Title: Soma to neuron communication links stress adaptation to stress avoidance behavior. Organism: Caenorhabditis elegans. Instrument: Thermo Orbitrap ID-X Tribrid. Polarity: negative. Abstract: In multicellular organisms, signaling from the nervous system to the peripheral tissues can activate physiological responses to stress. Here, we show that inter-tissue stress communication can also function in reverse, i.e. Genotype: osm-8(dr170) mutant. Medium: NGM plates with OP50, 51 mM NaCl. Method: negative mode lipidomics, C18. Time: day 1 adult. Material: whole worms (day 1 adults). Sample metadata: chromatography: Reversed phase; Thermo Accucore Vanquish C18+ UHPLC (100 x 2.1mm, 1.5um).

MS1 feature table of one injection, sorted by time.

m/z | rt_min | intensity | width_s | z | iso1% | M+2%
727.518 | 6.07 | 2.2e5 | 12 | 1 | 66 | -
443.263 | 6.07 | 1.8e5 | 11 | - | - | -
940.530 | 6.07 | 1.1e5 | 9 | 1 | 65 | -
589.305 | 6.07 | 8.6e4 | 8 | - | - | -
495.441 | 6.07 | 6.5e4 | 21 | - | - | -
503.268 | 6.07 | 6.5e4 | 6 | - | - | -
842.554 | 6.07 | 6.3e4 | 11 | - | - | -
421.244 | 6.07 | 6.2e4 | 8 | - | - | -
447.240 | 6.07 | 5.6e4 | 8 | - | - | -
314.010 | 6.07 | 4.6e4 | 43 | - | - | -
339.254 | 6.07 | 4.4e4 | 50 | - | - | -
559.276 | 6.07 | 4.4e4 | 15 | - | - | -
543.281 | 6.07 | 4.1e4 | 11 | - | - | -
477.197 | 6.07 | 4.1e4 | 29 | - | - | -
575.270 | 6.07 | 3.8e4 | 38 | - | - | -
815.486 | 6.10 | 2.6e5 | 8 | 1 | 74 | -
782.497 | 6.10 | 7.9e4 | 9 | - | - | -
503.213 | 6.10 | 6.8e4 | 23 | - | - | -
383.316 | 6.10 | 5.8e4 | 17 | - | - | -
796.512 | 6.10 | 5.7e4 | 12 | - | - | -
790.523 | 6.10 | 5.1e4 | 6 | - | - | -
589.286 | 6.10 | 4.7e4 | 67 | - | - | -
289.993 | 6.10 | 4.3e4 | 30 | - | - | -
605.318 | 6.10 | 4.2e4 | 52 | - | - | -
466.434 | 6.13 | 8.2e4 | 23 | - | - | -
882.549 | 6.13 | 5.5e4 | 8 | - | - | -
856.570 | 6.15 | 9.9e4 | 15 | 1 | 55 | -
353.196 | 6.15 | 4.6e4 | 30 | - | - | -
808.512 | 6.18 | 1.0e5 | 18 | - | - | -
427.342 | 6.20 | 1.1e5 | 12 | - | - | -
454.353 | 6.20 | 8.7e4 | 6 | - | - | -
746.497 | 6.20 | 6.0e4 | 15 | - | - | -
844.569 | 6.20 | 5.7e4 | 14 | - | - | -
772.512 | 6.23 | 2.1e5 | 8 | 1 | 51 | -
465.431 | 6.23 | 1.8e5 | 47 | - | - | -
274.138 | 6.23 | 1.2e5 | 15 | - | - | -
311.113 | 6.23 | 1.1e5 | 9 | - | - | -
295.119 | 6.23 | 7.4e4 | 12 | - | - | -
327.108 | 6.23 | 6.1e4 | 36 | - | - | -
591.338 | 6.23 | 5.8e4 | 20 | - | - | -
439.306 | 6.23 | 4.8e4 | 17 | - | - | -
489.197 | 6.23 | 4.3e4 | 33 | - | - | -
580.339 | 6.25 | 2.3e5 | 8 | 1 | 43 | -
283.280 | 6.25 | 2.0e5 | 12 | - | - | -
369.301 | 6.25 | 1.9e5 | 52 | - | - | -
512.244 | 6.25 | 1.7e5 | 9 | 1 | 39 | -
283.287 | 6.25 | 1.5e5 | 8 | - | - | -
493.229 | 6.25 | 1.3e5 | 14 | - | - | -
460.224 | 6.25 | 1.2e5 | 9 | - | - | -
368.241 | 6.25 | 1.1e5 | 11 | - | - | -
256.200 | 6.25 | 1.0e5 | 11 | - | - | -
475.291 | 6.25 | 9.3e4 | 18 | - | - | -
460.145 | 6.25 | 9.2e4 | 6 | - | - | -
340.293 | 6.25 | 8.8e4 | 14 | - | - | -
381.241 | 6.25 | 8.4e4 | 8 | - | - | -
515.286 | 6.25 | 8.1e4 | 15 | - | - | -
531.244 | 6.25 | 6.9e4 | 21 | - | - | -
469.229 | 6.25 | 6.5e4 | 26 | - | - | -
411.202 | 6.25 | 6.5e4 | 43 | - | - | -
257.066 | 6.25 | 6.2e4 | 11 | - | - | -
499.363 | 6.25 | 6.1e4 | 24 | - | - | -
886.580 | 6.25 | 6.0e4 | 18 | - | - | -
411.311 | 6.25 | 5.9e4 | 24 | - | - | -
371.134 | 6.25 | 5.9e4 | 38 | - | - | -
561.328 | 6.25 | 5.3e4 | 85 | - | - | -
326.315 | 6.25 | 5.1e4 | 15 | - | - | -
367.139 | 6.25 | 5.1e4 | 15 | - | - | -
393.176 | 6.25 | 5.0e4 | 52 | - | - | -
461.144 | 6.28 | 2.7e5 | 6 | - | - | -
401.327 | 6.28 | 2.7e5 | 9 | - | - | -
463.346 | 6.28 | 2.6e5 | 9 | 1 | 31 | -
459.224 | 6.28 | 2.4e5 | 11 | - | - | -
671.520 | 6.28 | 1.8e5 | 8 | - | - | -
458.144 | 6.28 | 1.8e5 | 6 | - | - | -
383.189 | 6.28 | 1.7e5 | 6 | - | - | -
341.233 | 6.28 | 1.7e5 | 15 | - | - | -
441.252 | 6.28 | 1.6e5 | 9 | - | - | -
413.181 | 6.28 | 1.5e5 | 15 | - | - | -
288.998 | 6.28 | 1.4e5 | 11 | - | - | -
361.223 | 6.28 | 1.4e5 | 17 | - | - | -
385.259 | 6.28 | 1.4e5 | 9 | - | - | -
379.252 | 6.28 | 1.3e5 | 11 | - | - | -
487.254 | 6.28 | 1.3e5 | 9 | - | - | -
395.192 | 6.28 | 1.1e5 | 14 | - | - | -
451.218 | 6.28 | 1.1e5 | 14 | - | - | -
334.159 | 6.28 | 1.0e5 | 12 | - | - | -
523.256 | 6.28 | 1.0e5 | 12 | - | - | -
549.291 | 6.28 | 9.1e4 | 11 | - | - | -
374.190 | 6.28 | 9.0e4 | 26 | - | - | -
271.082 | 6.28 | 8.9e4 | 14 | - | - | -
432.232 | 6.28 | 8.7e4 | 17 | - | - | -
387.238 | 6.28 | 8.5e4 | 12 | - | - | -
454.193 | 6.28 | 8.5e4 | 14 | - | - | -
485.239 | 6.28 | 8.2e4 | 12 | - | - | -
369.155 | 6.28 | 8.1e4 | 12 | - | - | -
591.302 | 6.28 | 8.1e4 | 11 | - | - | -
429.176 | 6.28 | 8.0e4 | 9 | - | - | -
450.197 | 6.28 | 7.8e4 | 11 | - | - | -
523.275 | 6.28 | 7.7e4 | 14 | - | - | -
452.177 | 6.28 | 7.5e4 | 11 | - | - | -
440.177 | 6.28 | 6.9e4 | 9 | - | - | -
510.219 | 6.28 | 6.7e4 | 17 | - | - | -
416.237 | 6.28 | 6.7e4 | 33 | - | - | -
295.228 | 6.28 | 6.5e4 | 23 | - | - | -
438.198 | 6.28 | 6.4e4 | 23 | - | - | -
455.337 | 6.28 | 5.9e4 | 15 | - | - | -
429.285 | 6.28 | 5.7e4 | 20 | - | - | -
290.132 | 6.28 | 5.6e4 | 12 | - | - | -
405.213 | 6.30 | 1.6e5 | 14 | - | - | -
377.218 | 6.30 | 1.4e5 | 18 | - | - | -
910.580 | 6.30 | 1.3e5 | 8 | - | - | -
471.223 | 6.30 | 1.0e5 | 14 | - | - | -
315.217 | 6.30 | 9.4e4 | 14 | - | - | -
876.595 | 6.30 | 9.3e4 | 17 | 1 | 73 | -
299.259 | 6.30 | 9.2e4 | 14 | - | - | -
325.202 | 6.30 | 8.4e4 | 26 | - | - | -
408.151 | 6.30 | 6.7e4 | 14 | - | - | -
494.223 | 6.33 | 7.1e4 | 21 | - | - | -
765.470 | 6.35 | 1.5e5 | 14 | 1 | 46 | -
411.348 | 6.35 | 1.2e5 | 8 | - | - | -
846.527 | 6.35 | 1.1e5 | 14 | 1 | 59 | -
411.358 | 6.38 | 1.0e5 | 6 | - | - | -
369.337 | 6.40 | 4.6e4 | 9 | - | - | -
317.977 | 6.40 | 4.4e4 | 11 | - | - | -
299.006 | 6.43 | 6.0e4 | 11 | - | - | -
799.455 | 6.43 | 5.5e4 | 6 | - | - | -
756.460 | 6.46 | 7.5e4 | 8 | - | - | -
536.372 | 6.48 | 2.3e5 | 8 | 1 | 33 | -
796.513 | 6.48 | 7.2e4 | 21 | 1 | 56 | -
754.502 | 6.48 | 7.1e4 | 6 | - | - | -
575.270 | 6.51 | 4.9e4 | 12 | - | - | -
436.227 | 6.53 | 3.8e4 | 20 | - | - | -
411.384 | 6.56 | 1.6e5 | 8 | - | - | -
1048.550 | 6.56 | 7.3e4 | 15 | 1 | 77 | -
353.197 | 6.56 | 4.8e4 | 49 | - | - | -
459.296 | 6.56 | 4.4e4 | 24 | - | - | -
499.327 | 6.56 | 4.2e4 | 15 | - | - | -
476.258 | 6.56 | 4.1e4 | 15 | - | - | -
453.394 | 6.56 | 3.9e4 | 11 | - | - | -
344.179 | 6.56 | 3.9e4 | 53 | - | - | -
455.374 | 6.56 | 3.8e4 | 37 | - | - | -
325.311 | 6.58 | 1.7e5 | 26 | - | - | -
896.564 | 6.58 | 1.2e5 | 8 | - | - | -
887.519 | 6.58 | 1.2e5 | 12 | 1 | 68 | -
755.464 | 6.58 | 8.7e4 | 6 | - | - | -
397.259 | 6.58 | 5.6e4 | 26 | - | - | -
519.317 | 6.58 | 5.1e4 | 111 | - | - | -
479.250 | 6.58 | 4.8e4 | 18 | - | - | -
860.499 | 6.58 | 4.8e4 | 11 | - | - | -
261.171 | 6.58 | 4.7e4 | 136 | - | - | -
513.306 | 6.58 | 4.5e4 | 9 | - | - | -
559.348 | 6.58 | 4.4e4 | 18 | - | - | -
331.212 | 6.58 | 4.3e4 | 35 | - | - | -
399.311 | 6.58 | 4.3e4 | 15 | - | - | -
577.323 | 6.58 | 4.1e4 | 20 | - | - | -
455.301 | 6.58 | 4.0e4 | 26 | - | - | -
411.275 | 6.58 | 4.0e4 | 9 | - | - | -
873.546 | 6.58 | 3.9e4 | 9 | - | - | -
367.212 | 6.58 | 3.9e4 | 12 | - | - | -
497.348 | 6.58 | 3.9e4 | 12 | - | - | -
309.280 | 6.61 | 2.0e5 | 8 | - | - | -
311.295 | 6.61 | 1.1e5 | 15 | - | - | -
870.528 | 6.61 | 1.0e5 | 11 | - | - | -
427.306 | 6.61 | 8.8e4 | 21 | - | - | -
423.384 | 6.61 | 8.6e4 | 12 | - | - | -
575.344 | 6.61 | 6.2e4 | 14 | - | - | -
325.275 | 6.61 | 6.1e4 | 27 | - | - | -
337.236 | 6.61 | 5.8e4 | 198 | - | - | -
257.212 | 6.61 | 5.7e4 | 18 | - | - | -
415.270 | 6.61 | 5.6e4 | 17 | - | - | -
457.317 | 6.61 | 5.2e4 | 32 | - | - | -
397.295 | 6.61 | 4.8e4 | 120 | - | - | -
515.322 | 6.61 | 4.7e4 | 29 | - | - | -
292.192 | 6.61 | 4.7e4 | 41 | - | - | -
513.270 | 6.61 | 4.7e4 | 85 | - | - | -
543.281 | 6.61 | 4.4e4 | 73 | - | - | -
617.318 | 6.61 | 4.3e4 | 20 | - | - | -
302.169 | 6.61 | 4.2e4 | 70 | - | - | -
471.296 | 6.61 | 4.0e4 | 40 | - | - | -
443.301 | 6.61 | 4.0e4 | 30 | - | - | -
314.132 | 6.61 | 3.9e4 | 33 | - | - | -
499.291 | 6.61 | 3.9e4 | 14 | - | - | -
402.221 | 6.61 | 3.8e4 | 15 | - | - | -
969.520 | 6.61 | 3.8e4 | 9 | - | - | -
268.236 | 6.63 | 8.5e4 | 23 | - | - | -
545.333 | 6.63 | 5.7e4 | 24 | - | - | -
605.318 | 6.63 | 5.2e4 | 26 | - | - | -
478.273 | 6.63 | 5.0e4 | 21 | - | - | -
389.145 | 6.63 | 4.9e4 | 75 | - | - | -
491.213 | 6.63 | 4.9e4 | 76 | - | - | -
427.270 | 6.63 | 4.9e4 | 47 | - | - | -
573.328 | 6.63 | 4.8e4 | 33 | - | - | -
323.150 | 6.63 | 4.6e4 | 134 | - | - | -
483.332 | 6.63 | 4.5e4 | 32 | - | - | -
389.254 | 6.63 | 4.5e4 | 35 | - | - | -
309.134 | 6.63 | 4.2e4 | 70 | - | - | -
357.264 | 6.63 | 4.1e4 | 40 | - | - | -
589.359 | 6.63 | 3.9e4 | 23 | - | - | -
427.343 | 6.63 | 3.9e4 | 17 | - | - | -
286.138 | 6.63 | 3.8e4 | 18 | - | - | -
